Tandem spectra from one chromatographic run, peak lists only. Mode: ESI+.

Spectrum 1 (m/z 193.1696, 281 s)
84.0771 : 2 | 193.1703 : 100

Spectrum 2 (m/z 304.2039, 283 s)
194.0691 : 63 | 211.2134 : 33 | 245.0754 : 16 | 248.1414 : 100 | 256.1616 : 56 | 259.0961 : 56 | 275.1507 : 48 | 276.1595 : 69 | 279.0763 : 64 | 302.1457 : 49 | 302.2465 : 53

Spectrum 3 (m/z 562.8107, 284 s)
116.0686 : 22 | 118.0884 : 64 | 199.1448 : 17 | 217.1191 : 17 | 227.0998 : 30 | 230.1251 : 17 | 245.1234 : 23 | 262.1635 : 17 | 295.1666 : 100 | 296.1678 : 25 | 326.1677 : 15 | 344.1767 : 64 | 345.1757 : 17 | 455.2751 : 30

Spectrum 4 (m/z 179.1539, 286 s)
121.0678 : 8 | 172.9499 : 12 | 179.1516 : 100

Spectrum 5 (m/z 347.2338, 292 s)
110.0782 : 16 | 119.0853 : 20 | 171.0114 : 26 | 200.1643 : 100 | 201.1693 : 25 | 227.0988 : 14 | 229.1560 : 16 | 235.1105 : 28 | 251.1544 : 17 | 264.8907 : 13 | 303.1254 : 13 | 313.2419 : 14 | 329.2379 : 12 | 345.2062 : 13

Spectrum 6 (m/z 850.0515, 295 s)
214.9313 : 10 | 236.9229 : 10 | 245.9357 : 15 | 361.9434 : 9 | 425.0255 : 9 | 505.2337 : 9 | 562.3195 : 9 | 563.9673 : 14 | 642.2238 : 9 | 675.9883 : 17 | 676.9683 : 12 | 808.0051 : 100 | 808.9983 : 17 | 850.0549 : 26

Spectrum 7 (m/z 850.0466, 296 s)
129.1051 : 6 | 225.9279 : 7 | 229.1535 : 10 | 242.1172 : 6 | 245.9379 : 14 | 267.0099 : 11 | 271.1704 : 7 | 297.9461 : 7 | 299.9287 : 11 | 544.9481 : 7 | 675.9932 : 13 | 807.9980 : 100 | 808.9884 : 18 | 850.0372 : 39

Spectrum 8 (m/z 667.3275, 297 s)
213.0662 : 6 | 264.1113 : 51 | 265.1107 : 6 | 292.1079 : 100 | 293.1045 : 11

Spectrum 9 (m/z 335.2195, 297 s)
86.0968 : 11 | 106.0284 : 14 | 115.0759 : 8 | 137.0012 : 14 | 162.0415 : 12 | 219.0184 : 10 | 264.1089 : 18 | 271.1140 : 8 | 275.1567 : 17 | 276.1073 : 8 | 302.2359 : 9 | 309.1031 : 14 | 331.0998 : 10 | 335.2216 : 100

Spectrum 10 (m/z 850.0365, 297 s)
266.9953 : 8 | 319.9297 : 9 | 431.9467 : 9 | 451.9597 : 11 | 515.1946 : 10 | 543.9588 : 21 | 675.9451 : 9 | 676.0037 : 12 | 676.9926 : 13 | 734.7469 : 9 | 807.8882 : 11 | 808.0046 : 100 | 808.9927 : 15 | 850.0491 : 36

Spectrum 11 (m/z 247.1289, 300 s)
127.0793 : 6 | 213.1820 : 12 | 228.1952 : 9 | 245.1239 : 8 | 247.1329 : 100

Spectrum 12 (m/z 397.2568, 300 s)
120.0753 : 16 | 133.0566 : 20 | 164.1133 : 15 | 248.0466 : 14 | 267.1197 : 34 | 285.1349 : 100 | 303.1124 : 21 | 312.2736 : 16 | 323.1882 : 25 | 325.2059 : 18 | 331.2180 : 15 | 341.1898 : 41 | 342.1992 : 43 | 363.1660 : 17

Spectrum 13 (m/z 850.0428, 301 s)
185.9959 : 7 | 194.9960 : 7 | 229.1465 : 7 | 249.9081 : 7 | 328.9682 : 6 | 342.1911 : 6 | 396.1957 : 6 | 431.9440 : 6 | 507.9964 : 8 | 675.9789 : 13 | 807.8997 : 7 | 807.9989 : 100 | 809.0064 : 18 | 850.0525 : 37

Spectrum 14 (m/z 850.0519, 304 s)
221.9504 : 7 | 244.1273 : 8 | 245.9370 : 16 | 250.9240 : 10 | 256.9592 : 12 | 292.1004 : 8 | 583.9893 : 7 | 635.2661 : 8 | 676.0229 : 8 | 807.9995 : 100 | 809.0170 : 15 | 809.9932 : 9 | 810.0410 : 9 | 850.0482 : 47

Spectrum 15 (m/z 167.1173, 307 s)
84.9613 : 22 | 120.0863 : 15 | 120.9874 : 18 | 129.9489 : 7 | 144.0015 : 19 | 151.0949 : 17 | 167.1201 : 100

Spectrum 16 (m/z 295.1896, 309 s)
85.0282 : 28 | 165.8573 : 30 | 166.0515 : 20 | 173.0992 : 24 | 181.0850 : 20 | 193.1091 : 23 | 193.8104 : 19 | 221.1193 : 100 | 222.1173 : 23 | 232.1194 : 28 | 237.0996 : 20 | 239.1356 : 34 | 268.1380 : 25 | 293.2118 : 19

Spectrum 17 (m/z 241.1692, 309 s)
85.0654 : 9 | 107.0501 : 7 | 179.0895 : 8 | 181.0100 : 4 | 188.0466 : 9 | 200.1116 : 8 | 225.1424 : 6 | 234.9030 : 7 | 241.1711 : 100

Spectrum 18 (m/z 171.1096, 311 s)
152.0839 : 20 | 153.1241 : 100 | 158.1110 : 87

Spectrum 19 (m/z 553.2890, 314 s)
119.0844 : 59 | 139.0858 : 100 | 140.0847 : 14 | 145.0526 : 14 | 215.1335 : 14 | 227.0990 : 14 | 232.1068 : 17 | 241.0486 : 14 | 245.1275 : 26 | 299.1511 : 14 | 415.2155 : 69 | 416.1882 : 15 | 416.2191 : 24 | 551.1338 : 18

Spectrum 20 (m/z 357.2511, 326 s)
159.0973 : 11 | 199.1310 : 9 | 212.1264 : 21 | 213.1553 : 11 | 235.0793 : 10 | 251.1595 : 8 | 255.1494 : 6 | 268.1639 : 7 | 268.2231 : 7 | 295.1647 : 6 | 301.1961 : 27 | 305.1606 : 8 | 327.2373 : 11 | 357.2509 : 100

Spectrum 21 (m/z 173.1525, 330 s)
89.0428 : 9 | 89.0628 : 15 | 95.0844 : 6 | 103.0772 : 38 | 107.0734 : 3 | 117.0835 : 9 | 131.0854 : 4 | 156.1100 : 16 | 166.9574 : 11 | 173.1559 : 100

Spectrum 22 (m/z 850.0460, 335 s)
243.9395 : 6 | 244.1320 : 5 | 254.9635 : 5 | 452.9495 : 8 | 523.9468 : 6 | 583.9800 : 8 | 611.3222 : 6 | 675.9744 : 9 | 751.4040 : 6 | 807.8771 : 8 | 808.0040 : 100 | 808.9814 : 10 | 809.0182 : 9 | 850.0468 : 25

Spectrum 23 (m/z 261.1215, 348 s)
136.0809 : 23 | 197.1327 : 17 | 220.1136 : 32 | 244.1280 : 41 | 261.1176 : 100

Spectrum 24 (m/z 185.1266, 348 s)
139.0276 : 35 | 140.0815 : 17 | 143.9943 : 23 | 161.9747 : 14 | 165.1349 : 19 | 170.0892 : 19 | 185.1265 : 100

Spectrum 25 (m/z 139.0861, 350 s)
121.0769 : 23 | 139.0869 : 100

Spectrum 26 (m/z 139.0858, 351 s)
121.0731 : 21 | 123.1173 : 5 | 139.0841 : 100

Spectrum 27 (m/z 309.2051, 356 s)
85.0303 : 31 | 115.0384 : 28 | 123.0789 : 11 | 165.0494 : 12 | 175.0894 : 20 | 175.1143 : 26 | 193.1268 : 15 | 221.1175 : 100 | 222.1214 : 31 | 249.1868 : 23 | 250.1891 : 15 | 253.1321 : 12 | 277.1716 : 15 | 287.0777 : 14

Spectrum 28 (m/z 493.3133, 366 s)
146.9473 : 6 | 161.0999 : 6 | 185.1337 : 6 | 200.8621 : 5 | 219.1032 : 6 | 229.0996 : 8 | 230.1075 : 6 | 293.1079 : 4 | 317.1708 : 7 | 342.0490 : 6 | 357.1601 : 10 | 458.0803 : 6 | 458.8104 : 4 | 493.3182 : 100

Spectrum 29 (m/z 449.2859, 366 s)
119.0554 : 16 | 185.0656 : 10 | 219.1344 : 12 | 235.1703 : 8 | 249.7649 : 8 | 301.1194 : 21 | 321.1590 : 10 | 335.1472 : 11 | 365.1243 : 9 | 385.0825 : 10 | 426.2159 : 10 | 437.7067 : 9 | 443.0939 : 16 | 449.2876 : 100

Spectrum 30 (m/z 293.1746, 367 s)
149.0204 : 13 | 161.1003 : 21 | 167.1420 : 16 | 173.0913 : 14 | 181.0511 : 12 | 191.1519 : 14 | 203.1049 : 23 | 209.1186 : 17 | 221.1230 : 19 | 225.0761 : 14 | 232.9846 : 12 | 237.1126 : 100 | 273.2208 : 14 | 278.1761 : 12

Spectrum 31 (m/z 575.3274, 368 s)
167.0224 : 13 | 194.0737 : 13 | 234.1268 : 26 | 245.1255 : 21 | 249.2207 : 12 | 262.1010 : 19 | 299.1266 : 31 | 299.1626 : 100 | 300.1768 : 15 | 301.1392 : 9 | 317.1681 : 27 | 382.9966 : 14 | 384.1762 : 15 | 523.3107 : 12

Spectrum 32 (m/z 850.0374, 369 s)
216.1077 : 7 | 228.9092 : 9 | 254.9722 : 8 | 319.8913 : 8 | 359.9078 : 8 | 372.1692 : 7 | 543.9661 : 7 | 583.9785 : 8 | 593.2772 : 7 | 675.9800 : 21 | 807.9852 : 100 | 808.9999 : 25 | 848.3703 : 8 | 850.0435 : 26

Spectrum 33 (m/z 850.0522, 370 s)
236.9624 : 7 | 257.9509 : 9 | 271.1045 : 7 | 299.9257 : 12 | 359.9427 : 11 | 422.2513 : 7 | 431.9488 : 8 | 584.0068 : 6 | 635.9681 : 7 | 675.9755 : 16 | 807.9222 : 9 | 807.9877 : 100 | 809.0016 : 23 | 850.0450 : 38

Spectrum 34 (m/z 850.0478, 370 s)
162.0095 : 12 | 211.1523 : 11 | 297.9256 : 12 | 317.9401 : 12 | 359.0179 : 14 | 408.1411 : 10 | 460.9951 : 10 | 523.9731 : 10 | 563.9911 : 10 | 675.9916 : 15 | 688.2761 : 10 | 808.0121 : 100 | 808.9756 : 27 | 850.0424 : 43

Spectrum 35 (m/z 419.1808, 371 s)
230.0846 : 17 | 270.1510 : 5 | 286.9068 : 14 | 287.1927 : 10 | 302.1454 : 14 | 316.9671 : 12 | 321.1403 : 5 | 347.2624 : 14 | 363.9956 : 18 | 371.1016 : 13 | 373.2183 : 14 | 399.1165 : 12 | 400.2232 : 12 | 419.1773 : 100

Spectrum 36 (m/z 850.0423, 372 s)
228.8970 : 14 | 247.9266 : 13 | 297.9367 : 14 | 348.9683 : 13 | 544.9729 : 15 | 675.9417 : 19 | 675.9979 : 28 | 778.1331 : 13 | 807.9203 : 30 | 808.0062 : 100 | 808.9900 : 44 | 809.9692 : 11 | 810.0250 : 12 | 850.0419 : 77

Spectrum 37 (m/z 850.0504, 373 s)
236.9632 : 11 | 248.9172 : 10 | 444.9169 : 9 | 471.9697 : 12 | 543.9412 : 12 | 563.9697 : 14 | 592.3168 : 19 | 635.3803 : 10 | 655.9669 : 10 | 676.0078 : 13 | 807.9941 : 100 | 808.9648 : 11 | 809.0141 : 40 | 850.0444 : 37

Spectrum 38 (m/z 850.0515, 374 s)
267.9190 : 10 | 299.9224 : 11 | 328.3137 : 12 | 361.0444 : 11 | 411.9477 : 10 | 465.1724 : 10 | 543.9253 : 12 | 563.9800 : 11 | 655.9605 : 13 | 675.9590 : 22 | 676.0090 : 22 | 808.0083 : 100 | 808.9887 : 32 | 850.0606 : 22

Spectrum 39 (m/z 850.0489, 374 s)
228.9236 : 13 | 297.9363 : 9 | 299.9291 : 15 | 431.9561 : 12 | 451.9458 : 10 | 462.4496 : 14 | 563.9435 : 18 | 563.9728 : 18 | 655.9629 : 12 | 675.9625 : 11 | 808.0073 : 100 | 808.9279 : 9 | 808.9922 : 24 | 850.0513 : 51

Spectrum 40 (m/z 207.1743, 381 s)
147.0617 : 17 | 148.0835 : 17 | 151.1132 : 100 | 205.1969 : 15

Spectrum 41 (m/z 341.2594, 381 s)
186.9172 : 5 | 221.2333 : 6 | 227.1146 : 9 | 235.2440 : 5 | 253.1286 : 5 | 259.0997 : 6 | 269.1639 : 5 | 281.1443 : 5 | 285.2005 : 17 | 301.1376 : 9 | 317.1731 : 5 | 318.1081 : 6 | 321.2391 : 6 | 341.2572 : 100

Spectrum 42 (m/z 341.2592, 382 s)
137.0613 : 10 | 226.9796 : 15 | 283.1808 : 18 | 307.9825 : 3 | 317.1817 : 12 | 321.0815 : 13 | 331.2191 : 10 | 339.3435 : 9 | 341.2592 : 100

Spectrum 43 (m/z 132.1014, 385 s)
86.0958 : 100 | 92.8489 : 65

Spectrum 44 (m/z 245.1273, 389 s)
124.0835 : 18 | 151.9781 : 99 | 191.8026 : 46 | 197.1281 : 70 | 217.1321 : 69 | 219.2020 : 63 | 226.1173 : 46 | 226.1416 : 100

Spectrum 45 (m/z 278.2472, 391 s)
82.0230 : 62 | 85.0493 : 41 | 133.1038 : 82 | 142.1167 : 65 | 149.0189 : 43 | 166.0342 : 42 | 193.1684 : 47 | 203.1131 : 53 | 210.1809 : 92 | 212.1929 : 65 | 219.2059 : 53 | 235.1393 : 49 | 244.2131 : 100 | 261.2210 : 44

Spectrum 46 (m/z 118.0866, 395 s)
117.9609 : 14 | 118.0492 : 14 | 118.0860 : 100 | 118.5734 : 2

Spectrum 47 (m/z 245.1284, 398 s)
174.1292 : 63 | 189.1151 : 49 | 221.0692 : 100 | 243.2572 : 82

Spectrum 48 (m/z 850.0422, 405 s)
226.9922 : 14 | 236.9733 : 14 | 247.9279 : 9 | 288.0886 : 8 | 300.9237 : 8 | 327.2194 : 8 | 431.9397 : 15 | 451.9489 : 8 | 543.9533 : 8 | 675.9560 : 10 | 807.8964 : 13 | 808.0059 : 100 | 808.9914 : 25 | 850.0408 : 60

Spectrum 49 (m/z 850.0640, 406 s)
185.9525 : 13 | 248.9208 : 18 | 250.9179 : 10 | 297.9221 : 9 | 328.8943 : 13 | 339.9196 : 10 | 342.9326 : 10 | 433.9696 : 16 | 543.9550 : 16 | 675.9922 : 23 | 807.8304 : 10 | 808.0027 : 100 | 809.0001 : 23 | 845.4287 : 9

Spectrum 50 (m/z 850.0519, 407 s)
181.8976 : 9 | 228.9082 : 13 | 319.9096 : 9 | 337.0742 : 9 | 432.9522 : 14 | 553.3689 : 8 | 675.9007 : 10 | 675.9601 : 18 | 807.7471 : 8 | 808.0027 : 100 | 808.9410 : 15 | 809.0071 : 15 | 810.0154 : 10 | 850.0629 : 39

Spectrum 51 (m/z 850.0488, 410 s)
201.1253 : 10 | 227.9249 : 7 | 254.9691 : 8 | 276.1569 : 7 | 319.9395 : 8 | 337.1212 : 7 | 523.9303 : 8 | 563.9734 : 9 | 675.9738 : 11 | 807.7637 : 8 | 807.9996 : 100 | 808.9315 : 15 | 809.0037 : 19 | 850.0522 : 28

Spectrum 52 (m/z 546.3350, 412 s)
263.0445 : 35 | 264.0484 : 5 | 319.1084 : 35 | 375.1746 : 69 | 376.1763 : 15 | 431.2323 : 27 | 432.2388 : 8 | 487.2983 : 100 | 488.2984 : 30

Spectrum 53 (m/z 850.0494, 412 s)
231.0854 : 14 | 257.2016 : 20 | 263.0645 : 13 | 360.2716 : 13 | 375.1728 : 15 | 487.2874 : 26 | 531.2673 : 22 | 545.8889 : 12 | 635.9682 : 15 | 675.9771 : 25 | 808.0010 : 100 | 809.0145 : 17 | 810.0193 : 13 | 850.0397 : 55

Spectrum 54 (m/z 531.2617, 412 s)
102.0509 : 24 | 130.1037 : 16 | 171.1210 : 18 | 187.1443 : 19 | 204.0961 : 17 | 209.1465 : 15 | 213.1436 : 14 | 263.0445 : 26 | 375.1757 : 19 | 376.1752 : 25 | 413.2560 : 17 | 487.2782 : 20 | 488.2750 : 14 | 531.2635 : 100

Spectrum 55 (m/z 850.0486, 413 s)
227.9121 : 8 | 231.0556 : 8 | 236.9229 : 8 | 297.9218 : 10 | 319.1010 : 8 | 355.1910 : 7 | 375.1575 : 8 | 399.1306 : 8 | 531.2651 : 17 | 676.9877 : 7 | 808.0029 : 100 | 809.0309 : 9 | 809.9161 : 7 | 837.2863 : 7

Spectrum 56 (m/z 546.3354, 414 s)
263.0170 : 9 | 263.0511 : 47 | 264.0465 : 9 | 319.1079 : 46 | 320.1255 : 9 | 375.1751 : 100 | 376.1736 : 34 | 431.2353 : 54 | 432.2311 : 6 | 487.2977 : 97 | 488.1810 : 6 | 488.2963 : 51 | 489.2944 : 9 | 509.2813 : 10

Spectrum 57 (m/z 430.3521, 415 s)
103.0394 : 30 | 219.1028 : 39 | 249.2521 : 36 | 305.2211 : 37 | 319.1300 : 39 | 341.2964 : 100 | 342.2881 : 42 | 342.3096 : 60 | 366.3326 : 42 | 369.3027 : 56 | 370.2964 : 48 | 412.3369 : 49 | 413.3205 : 28 | 413.3497 : 46

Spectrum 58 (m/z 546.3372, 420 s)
226.1114 : 12 | 263.0456 : 59 | 264.0421 : 10 | 298.1258 : 11 | 319.1056 : 18 | 337.0329 : 16 | 375.1692 : 52 | 376.1722 : 17 | 431.2160 : 17 | 487.2337 : 11 | 487.2826 : 100 | 488.2485 : 16 | 488.3157 : 10 | 489.3067 : 20

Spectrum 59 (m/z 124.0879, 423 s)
115.9537 : 3 | 124.0876 : 100

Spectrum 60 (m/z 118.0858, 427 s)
118.0847 : 100

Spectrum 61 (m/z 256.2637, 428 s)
97.0976 : 16 | 102.0891 : 23 | 125.1330 : 15 | 137.0850 : 31 | 142.1656 : 12 | 149.1261 : 18 | 161.1246 : 9 | 177.1040 : 21 | 185.1528 : 14 | 197.1224 : 9 | 197.1372 : 9 | 256.2675 : 100

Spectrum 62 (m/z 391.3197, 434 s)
95.0606 : 6 | 111.0752 : 10 | 218.7607 : 9 | 229.0660 : 7 | 239.2351 : 36 | 257.2490 : 17 | 275.2426 : 7 | 313.2724 : 100 | 314.2654 : 19 | 331.1829 : 9 | 331.2841 : 65 | 375.1820 : 8 | 389.2406 : 10 | 389.2748 : 6

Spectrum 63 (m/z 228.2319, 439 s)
183.1031 : 19 | 228.2357 : 100

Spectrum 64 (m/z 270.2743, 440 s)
85.0970 : 7 | 213.1532 : 6 | 228.2322 : 16 | 239.1451 : 6 | 270.2757 : 100

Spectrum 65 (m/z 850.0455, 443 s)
165.9500 : 11 | 250.9119 : 10 | 299.9279 : 12 | 319.9294 : 10 | 346.9779 : 11 | 348.9825 : 10 | 446.9901 : 12 | 543.9526 : 18 | 563.9592 : 12 | 574.0890 : 10 | 675.8481 : 10 | 675.9733 : 19 | 807.9913 : 100 | 808.9897 : 20

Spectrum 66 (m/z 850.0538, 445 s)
227.9253 : 11 | 245.8532 : 9 | 248.9151 : 17 | 295.9321 : 9 | 319.9319 : 12 | 353.1284 : 12 | 361.9310 : 10 | 411.9420 : 17 | 543.9570 : 21 | 675.9763 : 19 | 807.8861 : 10 | 808.0067 : 100 | 808.9969 : 12 | 850.0505 : 33

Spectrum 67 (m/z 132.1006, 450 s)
86.0903 : 23 | 118.9717 : 20 | 132.0996 : 100

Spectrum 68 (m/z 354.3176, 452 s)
76.9996 : 33 | 81.0727 : 30 | 99.0562 : 45 | 104.0503 : 24 | 181.1658 : 23 | 313.2872 : 67 | 331.3017 : 66 | 332.3138 : 51 | 335.3259 : 24 | 349.3128 : 45 | 351.6781 : 25 | 352.0334 : 25 | 352.2775 : 33 | 354.3171 : 100

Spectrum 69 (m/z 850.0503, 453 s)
91.0536 : 12 | 175.9929 : 11 | 236.9659 : 11 | 305.8466 : 10 | 360.1530 : 11 | 543.9659 : 17 | 584.0010 : 12 | 607.9938 : 9 | 675.9698 : 22 | 695.9754 : 11 | 807.8271 : 9 | 807.9419 : 13 | 807.9982 : 100 | 808.9996 : 19

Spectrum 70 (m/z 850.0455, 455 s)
176.9924 : 14 | 248.9917 : 19 | 299.9252 : 17 | 343.7915 : 11 | 433.1862 : 13 | 471.9806 : 14 | 543.9730 : 9 | 563.9711 : 16 | 655.9814 : 11 | 675.9838 : 23 | 807.9575 : 69 | 808.0065 : 100 | 809.0031 : 18 | 850.0510 : 68

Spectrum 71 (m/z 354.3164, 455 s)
97.0468 : 12 | 97.1053 : 18 | 99.0641 : 28 | 113.1004 : 21 | 167.1684 : 19 | 313.2817 : 10 | 318.8708 : 23 | 331.3000 : 100 | 332.2821 : 16 | 332.3016 : 15

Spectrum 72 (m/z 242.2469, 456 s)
241.0304 : 3 | 241.7247 : 5 | 242.2437 : 100 | 242.2840 : 7

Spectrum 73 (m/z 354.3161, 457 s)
99.0628 : 26 | 109.1002 : 13 | 135.0078 : 12 | 197.0739 : 14 | 331.3048 : 100 | 349.2797 : 14 | 351.8348 : 4

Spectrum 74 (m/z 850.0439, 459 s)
198.0146 : 14 | 232.9246 : 16 | 276.9761 : 12 | 287.9453 : 10 | 297.9202 : 10 | 299.9286 : 17 | 314.1483 : 10 | 359.9436 : 11 | 431.9214 : 10 | 471.9335 : 11 | 675.9830 : 19 | 693.9594 : 13 | 808.0013 : 100 | 809.0063 : 32

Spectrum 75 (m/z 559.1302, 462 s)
96.0772 : 16 | 190.0330 : 12 | 223.0491 : 13 | 224.0626 : 16 | 225.0387 : 12 | 227.0455 : 12 | 301.0665 : 13 | 357.0891 : 15 | 358.0706 : 12 | 373.0732 : 17 | 375.0885 : 12 | 447.0722 : 13 | 493.9002 : 13 | 559.1308 : 100

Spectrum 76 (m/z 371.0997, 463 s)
250.9592 : 23 | 253.2135 : 23 | 266.9936 : 22 | 284.9913 : 53 | 286.0126 : 44 | 287.0125 : 23 | 299.0744 : 34 | 311.1273 : 17 | 325.0490 : 18 | 336.3413 : 23 | 336.9630 : 18 | 347.8123 : 18 | 355.0701 : 100 | 357.0510 : 19

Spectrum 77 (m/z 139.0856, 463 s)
121.0430 : 30 | 121.0793 : 12 | 139.0869 : 100

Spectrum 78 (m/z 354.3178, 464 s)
95.0154 : 13 | 160.9438 : 5 | 316.9412 : 13 | 331.2644 : 12 | 331.2963 : 43 | 332.2835 : 15 | 349.3032 : 6 | 354.3130 : 100

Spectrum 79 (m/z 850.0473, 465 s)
165.9268 : 14 | 228.9142 : 19 | 250.9154 : 20 | 288.9495 : 14 | 348.9744 : 21 | 431.9581 : 17 | 675.9619 : 16 | 676.0165 : 15 | 693.9805 : 13 | 695.9821 : 20 | 807.8901 : 13 | 808.0051 : 100 | 808.9984 : 33 | 850.0424 : 23

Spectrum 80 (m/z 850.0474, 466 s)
156.0807 : 14 | 245.9288 : 17 | 320.9087 : 14 | 339.9221 : 14 | 391.9281 : 17 | 451.9716 : 13 | 543.9371 : 17 | 675.9882 : 17 | 677.9122 : 14 | 807.9207 : 28 | 808.0090 : 100 | 808.9921 : 14 | 809.0269 : 15 | 850.0578 : 34

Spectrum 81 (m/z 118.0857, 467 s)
117.9592 : 28 | 118.0745 : 70 | 118.0874 : 100

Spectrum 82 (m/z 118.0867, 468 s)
116.9677 : 13 | 118.0621 : 5 | 118.0881 : 100

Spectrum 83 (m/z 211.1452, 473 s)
98.0611 : 100 | 136.1273 : 65 | 153.0864 : 68 | 183.1369 : 69 | 184.1495 : 85

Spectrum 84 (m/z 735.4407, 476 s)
163.9057 : 3 | 171.0058 : 3 | 241.0180 : 2 | 287.1466 : 3 | 325.1462 : 3 | 381.2957 : 31 | 547.2549 : 3 | 565.4946 : 3 | 566.5240 : 4 | 583.3563 : 3 | 689.3226 : 4 | 695.9807 : 2 | 700.3679 : 3 | 735.4466 : 100

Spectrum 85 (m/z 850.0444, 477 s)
229.1566 : 16 | 232.9368 : 15 | 276.9725 : 15 | 319.9424 : 20 | 322.9261 : 15 | 583.9720 : 19 | 628.9313 : 16 | 656.0004 : 15 | 675.9581 : 19 | 685.7679 : 20 | 807.9155 : 21 | 808.0111 : 100 | 809.0160 : 32 | 850.0529 : 40

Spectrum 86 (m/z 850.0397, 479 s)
107.8610 : 18 | 259.2369 : 26 | 290.8517 : 15 | 351.0890 : 22 | 469.9416 : 18 | 543.9578 : 25 | 563.9655 : 46 | 807.8190 : 19 | 807.8970 : 26 | 807.9852 : 100 | 808.0196 : 90 | 809.0085 : 52 | 809.3982 : 21 | 809.9865 : 18

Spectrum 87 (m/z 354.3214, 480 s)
95.0142 : 28 | 106.9941 : 40 | 117.0487 : 30 | 117.0758 : 33 | 272.2426 : 45 | 313.2812 : 26 | 331.2466 : 22 | 331.3013 : 90 | 332.3128 : 100 | 335.2689 : 19 | 349.3182 : 27 | 352.1447 : 24 | 352.2525 : 24 | 354.3181 : 82

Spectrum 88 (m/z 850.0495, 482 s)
237.9713 : 16 | 244.9318 : 15 | 282.8134 : 19 | 286.8278 : 17 | 320.8773 : 23 | 348.9503 : 16 | 349.9616 : 19 | 359.9360 : 16 | 488.8399 : 15 | 504.1839 : 18 | 543.9546 : 20 | 675.9713 : 31 | 808.0029 : 100 | 809.0060 : 29

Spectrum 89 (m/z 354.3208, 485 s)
99.0597 : 18 | 101.0369 : 13 | 111.1096 : 17 | 117.0715 : 14 | 121.0653 : 16 | 123.1020 : 17 | 255.1418 : 13 | 294.2962 : 13 | 313.2864 : 47 | 331.3012 : 100 | 331.9243 : 22 | 332.3091 : 13 | 350.7998 : 14 | 354.3174 : 83

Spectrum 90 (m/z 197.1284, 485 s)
99.0542 : 6 | 197.1288 : 100

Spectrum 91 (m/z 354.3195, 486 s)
99.0686 : 14 | 107.9644 : 16 | 133.0698 : 16 | 135.0679 : 15 | 147.0877 : 14 | 169.1393 : 10 | 177.1614 : 15 | 279.1539 : 16 | 285.2632 : 12 | 297.9124 : 5 | 314.2659 : 21 | 331.3005 : 100 | 332.2923 : 20 | 354.3166 : 76

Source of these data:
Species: Staphylococcus hominis
MS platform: maXis
Preparation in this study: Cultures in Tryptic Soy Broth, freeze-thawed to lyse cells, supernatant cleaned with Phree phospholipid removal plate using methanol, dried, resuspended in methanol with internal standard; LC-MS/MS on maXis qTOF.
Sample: medium: Tryptic Soy Broth; extract: methanol; setting: healthy human skin isolate; material: bacterial culture supernatant extract
Data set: Staphylococcus healthy skin isolates
MassIVE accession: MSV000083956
